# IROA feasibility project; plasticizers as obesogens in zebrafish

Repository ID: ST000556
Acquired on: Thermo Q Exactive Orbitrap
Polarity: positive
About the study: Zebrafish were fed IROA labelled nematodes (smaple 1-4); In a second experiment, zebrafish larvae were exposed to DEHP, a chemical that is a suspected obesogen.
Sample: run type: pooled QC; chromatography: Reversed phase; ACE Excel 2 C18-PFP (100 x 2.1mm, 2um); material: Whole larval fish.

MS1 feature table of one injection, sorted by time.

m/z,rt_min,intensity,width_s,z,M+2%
153.127,8.31,2.6e5,2,1,-
211.130,8.31,2.2e5,2,-,-
109.101,8.31,1.6e5,2,-,-
135.117,8.31,1.5e5,2,-,-
157.086,8.31,1.3e5,5,-,-
359.859,8.32,2.4e5,4,3,-
92.522,8.33,3.6e5,44,-,-
102.532,8.33,1.6e5,30,-,-
204.122,8.34,1.4e5,2,-,-
139.075,8.34,2.2e5,4,-,-
271.115,8.35,5.2e5,2,1,-
137.132,8.35,3.5e5,3,1,-
192.102,8.35,1.6e5,2,-,-
143.106,8.36,3.4e5,2,1,-
125.096,8.36,1.8e5,2,-,-
89.507,8.36,1.8e5,11,-,-
313.162,8.36,1.5e5,2,1,-
94.045,8.37,5.2e5,81,-,-
127.075,8.38,1.5e5,3,-,-
143.070,8.39,2.7e5,2,1,-
276.126,8.39,2.1e5,2,-,-
146.054,8.39,1.5e5,2,-,-
115.075,8.39,1.4e5,3,-,-
153.091,8.39,8.9e5,2,1,-
216.159,8.39,8.0e5,2,1,-
335.222,8.39,1.8e5,2,2,-
202.144,8.39,1.7e5,2,1,-
295.114,8.40,4.5e5,2,1,-
140.055,8.40,1.5e5,2,-,-
211.143,8.40,5.6e5,2,1,-
159.102,8.40,5.2e5,2,1,-
318.192,8.40,1.4e5,2,2,-
267.120,8.41,1.4e5,2,-,-
233.158,8.41,4.8e5,3,1,-
290.159,8.41,3.4e5,2,1,-
245.137,8.41,1.7e5,2,-,-
134.040,8.42,1.6e5,2,-,-
163.038,8.42,1.4e5,2,-,-
95.086,8.42,1.3e6,2,1,-
309.021,8.42,6.1e5,3,1,-
